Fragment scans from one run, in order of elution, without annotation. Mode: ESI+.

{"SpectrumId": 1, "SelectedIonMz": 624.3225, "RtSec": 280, "mzs": [624.3204,512.1922,568.2575,511.1903,455.1288,567.2529,456.1287,280.1172,224.0542,223.0503,435.1585,281.1191,272.2082,510.1892,337.1831,336.1801,225.0559,436.1632,273.2092,335.1770,454.1272,400.0676,271.2033,279.1141,274.2156,434.1538,338.1857,399.0638,216.1453,509.1854,282.1242,512.2269,379.0955,217.1462,622.3181,321.0311], "intensities": [1.000,0.153,0.117,0.082,0.040,0.027,0.026,0.026,0.023,0.022,0.021,0.019,0.018,0.017,0.017,0.015,0.015,0.015,0.013,0.013,0.013,0.011,0.011,0.010,0.009,0.009,0.008,0.008,0.008,0.007,0.007,0.007,0.007,0.006,0.006,0.005]}

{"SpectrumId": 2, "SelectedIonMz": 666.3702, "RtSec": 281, "mzs": [621.3107,666.3685,509.1852,565.2495,335.1765,433.1548,453.1244,279.1135,271.2064,223.0505], "intensities": [1.000,1.000,0.131,0.096,0.030,0.029,0.028,0.024,0.018,0.017]}

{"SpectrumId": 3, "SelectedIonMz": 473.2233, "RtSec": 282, "mzs": [417.1594,473.2228,361.1931,417.2544,305.1316,147.0194,361.0969,305.0354,249.0643,147.1151,165.0297,229.0005,210.9891,387.1535,159.0192,117.0081,241.0595,225.0706,287.0325,129.0095,57.0720], "intensities": [1.000,0.421,0.282,0.168,0.106,0.099,0.086,0.085,0.067,0.058,0.052,0.037,0.035,0.022,0.022,0.020,0.016,0.016,0.014,0.011,0.010]}

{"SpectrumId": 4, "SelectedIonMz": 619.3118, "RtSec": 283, "mzs": [509.1871,279.1162,223.0522,431.1425,453.1207,565.2574,433.1591,239.0478,159.0771,271.2032,565.2377,241.0595,559.9537,377.0958], "intensities": [1.000,0.566,0.512,0.310,0.308,0.283,0.279,0.184,0.150,0.147,0.142,0.093,0.071,0.058]}

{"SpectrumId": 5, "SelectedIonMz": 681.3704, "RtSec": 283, "mzs": [621.3114,565.2483,509.1854,335.1776,453.1233,279.1145,271.2056,223.0512,215.1424,681.3733,397.0609,619.3126,241.1946,243.1741,213.1629,297.1249,241.0621,159.0792,622.3319,639.3212,193.0406], "intensities": [1.000,0.624,0.531,0.226,0.220,0.155,0.139,0.104,0.052,0.047,0.040,0.028,0.027,0.025,0.021,0.020,0.017,0.017,0.013,0.012,0.012]}

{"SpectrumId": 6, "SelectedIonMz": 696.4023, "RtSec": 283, "mzs": [696.4078,509.1862,453.1234,279.1151,223.0511,622.3166,565.2493,271.2051,397.0614,335.1779,74.0979,621.3071,215.1422,510.1861,297.1223,241.0629,566.2568,213.1631,243.1751,377.0950,283.1066,75.0978,621.3420,205.0379,623.3109,321.0308,557.0652,241.1951,527.2010,131.0857,507.5453,231.1690,187.1006], "intensities": [1.000,0.874,0.488,0.233,0.223,0.175,0.173,0.127,0.122,0.115,0.090,0.083,0.077,0.058,0.053,0.042,0.037,0.032,0.032,0.024,0.022,0.022,0.020,0.018,0.013,0.013,0.012,0.012,0.012,0.012,0.012,0.011,0.010]}

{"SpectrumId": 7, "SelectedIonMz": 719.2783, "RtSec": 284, "mzs": [719.2799,184.0730,659.2567,677.2692,701.5753,603.1957,643.2864,621.3076,403.1230,325.0917,453.0945,367.0940,391.1324], "intensities": [1.000,0.055,0.030,0.023,0.016,0.009,0.008,0.007,0.007,0.007,0.007,0.006,0.006]}

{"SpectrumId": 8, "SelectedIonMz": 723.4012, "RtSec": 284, "mzs": [622.3136,621.3091,102.1273,510.1881,566.2520,509.1852,565.2499,103.1306,336.1790,335.1765,454.1292,102.0911,279.1138], "intensities": [1.000,0.192,0.151,0.070,0.069,0.040,0.032,0.031,0.015,0.015,0.013,0.012,0.011]}

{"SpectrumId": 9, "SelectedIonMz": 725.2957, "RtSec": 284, "mzs": [643.2930,725.2939,684.2375,624.3232,623.3168,683.2328,668.2065,102.1282,622.3091], "intensities": [1.000,0.443,0.307,0.061,0.036,0.024,0.014,0.014,0.013]}

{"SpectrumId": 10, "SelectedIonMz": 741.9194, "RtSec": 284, "mzs": [741.9206,478.3274,367.1932,184.0722,385.2062,431.7648,660.2747,368.2004,479.3358,643.2926,550.3251,422.7591,504.3416,432.2653,386.2177,341.1777,568.3405,480.3315,621.3146,295.1924,423.2637,739.5267,419.2490,644.2952,622.3229,295.1424,422.7771,365.1820,359.1952,125.0016,740.0312,732.9265,311.2889,86.0967,502.3372,122.0535], "intensities": [1.000,0.390,0.210,0.086,0.061,0.054,0.052,0.051,0.047,0.040,0.034,0.032,0.029,0.027,0.020,0.019,0.019,0.018,0.017,0.016,0.016,0.016,0.012,0.012,0.012,0.008,0.007,0.007,0.007,0.007,0.006,0.006,0.006,0.006,0.005,0.005]}

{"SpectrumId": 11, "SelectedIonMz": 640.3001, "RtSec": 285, "mzs": [623.3187,511.1934,567.2565,510.1908,566.2534,455.1302,622.3157,454.1275,336.1815,280.1180,337.1843,223.0515,279.1146,272.2092,224.0550,335.1779,509.1869,281.1209,271.2058,273.2123,453.1239,621.3163,225.0572,215.1423,216.1460,398.0647], "intensities": [1.000,0.295,0.279,0.176,0.078,0.073,0.061,0.059,0.047,0.040,0.039,0.037,0.033,0.031,0.029,0.029,0.029,0.023,0.022,0.021,0.017,0.014,0.013,0.013,0.012,0.011]}

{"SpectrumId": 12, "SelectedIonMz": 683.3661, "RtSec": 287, "mzs": [623.3185,511.1925,567.2553,622.3148,510.1894,566.2522,621.3110,509.1860,455.1291,454.1268,336.1805,337.1836,335.1769,280.1174,279.1143,223.0512,272.2089,565.2492,453.1229,271.2053,224.0545,643.2939,281.1207,273.2119], "intensities": [1.000,0.221,0.218,0.208,0.155,0.089,0.056,0.039,0.039,0.039,0.034,0.023,0.023,0.023,0.023,0.021,0.019,0.019,0.016,0.016,0.015,0.012,0.011,0.011]}

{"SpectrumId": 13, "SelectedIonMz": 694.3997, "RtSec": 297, "mzs": [694.4017,74.0976,579.5359,621.3185,634.4796,184.0741,622.3181,664.1577,509.1838,621.3400], "intensities": [1.000,0.118,0.077,0.018,0.012,0.011,0.009,0.007,0.006,0.006]}

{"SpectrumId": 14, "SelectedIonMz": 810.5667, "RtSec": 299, "mzs": [810.5759,792.5866,184.0725,751.4875,627.4943,592.3370,185.0756,807.9474,808.0059,374.1701,186.0776], "intensities": [1.000,0.258,0.119,0.103,0.077,0.012,0.010,0.007,0.007,0.006,0.006]}

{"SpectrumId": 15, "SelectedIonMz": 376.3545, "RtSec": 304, "mzs": [376.3558,256.9642,274.9746,317.0226,214.9544,98.9748,316.9045,298.8909,261.0450,341.3065,359.3163,257.0028,335.2016,335.0422,292.9868,334.9980,217.0547,256.8843,88.0768,235.0610,172.9422,116.9837,359.1657,341.1865,316.8505,316.9862], "intensities": [1.000,0.486,0.128,0.022,0.021,0.019,0.018,0.017,0.016,0.014,0.013,0.012,0.012,0.012,0.011,0.008,0.008,0.008,0.008,0.008,0.007,0.006,0.005,0.005,0.005,0.005]}

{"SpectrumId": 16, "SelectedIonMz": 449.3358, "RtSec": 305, "mzs": [59.0617,449.3348,431.3890,417.3717,426.3780,298.2817,389.3024,417.3339,410.7635,389.1741,431.4252,375.3731,297.2737,221.1876,121.0996,321.2711,431.3582,431.3411,161.1317,419.2554,413.3724,350.3382,149.1322,319.2946,109.1002,59.0857,414.2897,408.3419,405.3728,399.3627,389.1847,135.1166,163.1501,197.0810,184.0737,324.3315], "intensities": [1.000,0.884,0.109,0.107,0.083,0.070,0.066,0.066,0.044,0.040,0.039,0.036,0.032,0.030,0.030,0.029,0.025,0.022,0.022,0.022,0.022,0.020,0.020,0.019,0.018,0.017,0.016,0.016,0.016,0.016,0.016,0.016,0.015,0.015,0.015,0.014]}

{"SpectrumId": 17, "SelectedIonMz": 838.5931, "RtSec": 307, "mzs": [838.5974,820.5880,184.0724,779.4717], "intensities": [1.000,0.959,0.302,0.020]}

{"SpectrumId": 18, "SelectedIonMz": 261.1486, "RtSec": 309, "mzs": [98.9754,140.0006,99.9782,141.0026,159.0292,201.0622,160.0360,201.0266,159.0004,177.0428,54.9881,200.0555,120.0827,116.9855,177.0066,141.0117,159.0511,158.9888,178.0412,159.0378], "intensities": [1.000,0.376,0.308,0.196,0.182,0.182,0.159,0.105,0.104,0.071,0.064,0.058,0.054,0.054,0.049,0.049,0.047,0.047,0.033,0.031]}

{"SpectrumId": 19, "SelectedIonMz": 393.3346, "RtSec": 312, "mzs": [393.3330,150.0263,149.0225,184.0726,151.0269,168.0368,71.0891,167.0329,281.1640,333.2788,169.0389,290.9103,185.0768,113.1317,240.1027,81.0683,263.1592,133.1023,121.0275,152.0928,310.1482,131.0833,125.0020,114.1350,363.2433,85.1002,279.1558,67.0528], "intensities": [1.000,0.373,0.359,0.238,0.196,0.067,0.042,0.040,0.040,0.029,0.028,0.027,0.027,0.025,0.025,0.022,0.019,0.018,0.015,0.015,0.014,0.014,0.013,0.013,0.011,0.007,0.007,0.007]}

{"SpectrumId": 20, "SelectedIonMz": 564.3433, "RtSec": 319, "mzs": [564.3455,219.1739,346.1770,260.1645,203.1419,546.5284,303.1749,217.1572], "intensities": [1.000,0.693,0.436,0.263,0.024,0.013,0.012,0.011]}

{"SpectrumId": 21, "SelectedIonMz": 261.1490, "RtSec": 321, "mzs": [98.9746,159.0296,160.0367,201.0563,139.9983,99.9803,141.0037,159.9953,244.1773,177.0401,185.1324,99.9755,72.0461,116.9873], "intensities": [1.000,0.410,0.298,0.236,0.211,0.178,0.141,0.135,0.111,0.095,0.065,0.047,0.040,0.026]}

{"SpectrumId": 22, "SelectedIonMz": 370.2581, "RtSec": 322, "mzs": [370.2577,361.2520,162.9460,262.2519,222.0191,353.3448,361.7523,180.9558,240.0277,118.9196,311.2952,86.0947,264.2681,109.0999,123.1141,190.1637,181.1607,361.7790,71.0909,244.2093,79.0575,104.1054,201.9610,119.0825,294.2086,243.1309], "intensities": [1.000,0.313,0.270,0.188,0.099,0.090,0.081,0.063,0.054,0.043,0.035,0.028,0.024,0.024,0.022,0.021,0.020,0.019,0.017,0.016,0.016,0.015,0.014,0.011,0.009,0.008]}

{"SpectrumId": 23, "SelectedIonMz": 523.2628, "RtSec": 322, "mzs": [523.2609,159.0793,215.0801,159.0207,107.0498,253.1203,505.4622,131.0872,144.0538,131.0474,115.0551,117.0707,145.0643,77.0475,133.0668,129.0677,91.0555,147.0786,487.4534], "intensities": [1.000,0.450,0.106,0.090,0.080,0.076,0.073,0.053,0.039,0.021,0.020,0.018,0.018,0.017,0.014,0.012,0.010,0.010,0.006]}

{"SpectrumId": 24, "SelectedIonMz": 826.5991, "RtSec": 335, "mzs": [808.5863,826.5955,184.0726,767.4636,643.4708], "intensities": [1.000,0.657,0.270,0.018,0.017]}

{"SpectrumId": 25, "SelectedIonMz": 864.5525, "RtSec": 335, "mzs": [864.5532,805.4812,846.6021,665.5120,789.5071,184.0728,681.4893,806.5055,861.8265,848.5712,681.5338], "intensities": [1.000,0.144,0.105,0.071,0.060,0.035,0.034,0.014,0.013,0.013,0.011]}

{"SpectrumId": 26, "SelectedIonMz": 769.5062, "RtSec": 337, "mzs": [769.5019,711.5430,652.4699,528.4763,586.5200,184.0726,710.5098,185.0762,652.5093,710.4841,712.5504,751.5803,719.5073], "intensities": [1.000,0.923,0.336,0.154,0.090,0.082,0.062,0.017,0.016,0.015,0.013,0.012,0.010]}

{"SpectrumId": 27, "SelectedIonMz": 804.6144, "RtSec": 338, "mzs": [184.0729,219.1741,220.1774,786.6030,221.1803,787.5396,222.1831,745.4775,731.4734,621.4829], "intensities": [1.000,0.857,0.825,0.495,0.373,0.255,0.062,0.060,0.039,0.035]}

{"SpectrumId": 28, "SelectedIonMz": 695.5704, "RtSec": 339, "mzs": [695.5658,636.4938,512.5008,488.4806,482.4872,506.4920,693.3301,580.5367,610.3171], "intensities": [1.000,0.258,0.130,0.030,0.020,0.013,0.011,0.006,0.006]}

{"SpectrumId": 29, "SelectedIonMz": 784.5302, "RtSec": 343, "mzs": [219.1730,784.5378,184.0720,766.5746,725.4647,601.4853,604.3068,203.1426,566.3516,672.3962,622.3194,728.4661,725.4943,625.5208,680.2708], "intensities": [1.000,0.610,0.218,0.197,0.082,0.039,0.023,0.020,0.016,0.015,0.014,0.013,0.013,0.011,0.010]}

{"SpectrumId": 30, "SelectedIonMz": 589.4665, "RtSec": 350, "mzs": [59.0629,331.1913,529.2136,420.2465,571.4834,59.0709], "intensities": [1.000,0.444,0.374,0.333,0.292,0.188]}

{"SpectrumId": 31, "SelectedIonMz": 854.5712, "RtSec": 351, "mzs": [836.6180,184.0730,795.4863,671.4916], "intensities": [1.000,0.373,0.012,0.012]}

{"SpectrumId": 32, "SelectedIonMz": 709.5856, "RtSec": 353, "mzs": [709.5842,650.5103,184.0720,526.5178,124.9990,502.4954,496.5072,707.3197,185.0771,264.2671,520.5105,86.0985], "intensities": [1.000,0.376,0.191,0.153,0.026,0.019,0.019,0.017,0.010,0.009,0.008,0.006]}

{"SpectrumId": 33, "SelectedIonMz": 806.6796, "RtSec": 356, "mzs": [184.0728,806.6758,104.1070,124.9995], "intensities": [1.000,0.574,0.044,0.021]}

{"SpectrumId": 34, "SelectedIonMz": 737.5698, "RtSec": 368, "mzs": [678.4809,678.5247,554.4904,554.5403,184.0715,554.4727,548.5367,206.0577,677.4321,553.5276,547.5239,146.9815,516.5047,185.0784,719.5497], "intensities": [1.000,0.681,0.526,0.370,0.303,0.168,0.134,0.123,0.112,0.101,0.100,0.100,0.097,0.058,0.038]}

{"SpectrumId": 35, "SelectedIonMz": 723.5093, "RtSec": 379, "mzs": [664.5261,723.5161,540.5325,184.0729,171.0798,629.3763,360.2621,185.0756,359.2568,364.2609,573.3131,667.3546,186.0771,517.2513,510.5244,721.2678,582.4966,516.5129,534.5240,663.4726,706.5310,611.2853,365.2639,361.2755,265.1241,362.2826], "intensities": [1.000,0.542,0.451,0.215,0.133,0.128,0.124,0.112,0.108,0.093,0.082,0.079,0.075,0.072,0.072,0.054,0.046,0.043,0.033,0.031,0.029,0.027,0.026,0.026,0.024,0.021]}

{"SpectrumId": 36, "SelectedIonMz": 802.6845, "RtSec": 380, "mzs": [802.6804,184.0724,86.0970,784.5856,731.6016,198.0879,619.4728,743.4619,579.5378,219.1738,526.3306,478.3293,479.3334,527.3361,782.5781,546.3113,528.3392,772.5606,502.3367,772.5222,674.4269,715.4464,800.5955,674.9299,220.1790,773.0112,800.1052,773.0592,185.0754,625.5041,599.5061,124.9992,762.4383,749.4703], "intensities": [1.000,0.178,0.077,0.071,0.041,0.039,0.038,0.034,0.026,0.022,0.017,0.015,0.014,0.014,0.013,0.012,0.011,0.009,0.009,0.009,0.008,0.008,0.008,0.008,0.007,0.007,0.007,0.007,0.007,0.006,0.006,0.006,0.005,0.005]}

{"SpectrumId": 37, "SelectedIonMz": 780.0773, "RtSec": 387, "mzs": [721.4797,597.4860,575.5038,184.0726,146.9809,778.0397], "intensities": [1.000,0.762,0.210,0.166,0.122,0.045]}

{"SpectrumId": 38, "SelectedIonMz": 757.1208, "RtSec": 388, "mzs": [184.0728,185.0758,575.4934,124.9989,698.4758,696.4625,496.3442,502.3271], "intensities": [1.000,0.102,0.034,0.024,0.021,0.020,0.019,0.018]}

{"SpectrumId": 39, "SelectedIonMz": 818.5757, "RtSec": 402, "mzs": [818.5740,759.4948,635.5028,184.0727,806.5693,613.5202,146.9810,807.5721], "intensities": [1.000,0.119,0.116,0.064,0.011,0.009,0.006,0.005]}

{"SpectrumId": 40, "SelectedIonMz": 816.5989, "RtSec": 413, "mzs": [757.5164,184.0730,633.5233,504.3444,506.3633,550.3284,478.3289,463.3295,611.5449,464.3352,674.4319,688.4474,577.5217,507.3597,813.9265,800.5527,651.5405,674.9370,652.4543,798.5450,551.3288,688.9520], "intensities": [1.000,0.603,0.318,0.244,0.202,0.184,0.147,0.145,0.090,0.086,0.085,0.072,0.063,0.053,0.048,0.048,0.046,0.045,0.042,0.042,0.042,0.041]}

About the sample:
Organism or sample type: Ovis aries
Sample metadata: treatment: gestational BPA; material: plasma; dose: medium
Data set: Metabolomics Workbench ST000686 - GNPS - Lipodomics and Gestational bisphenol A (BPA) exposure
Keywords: Metabolomics Workbench, ST000686, MS analysis
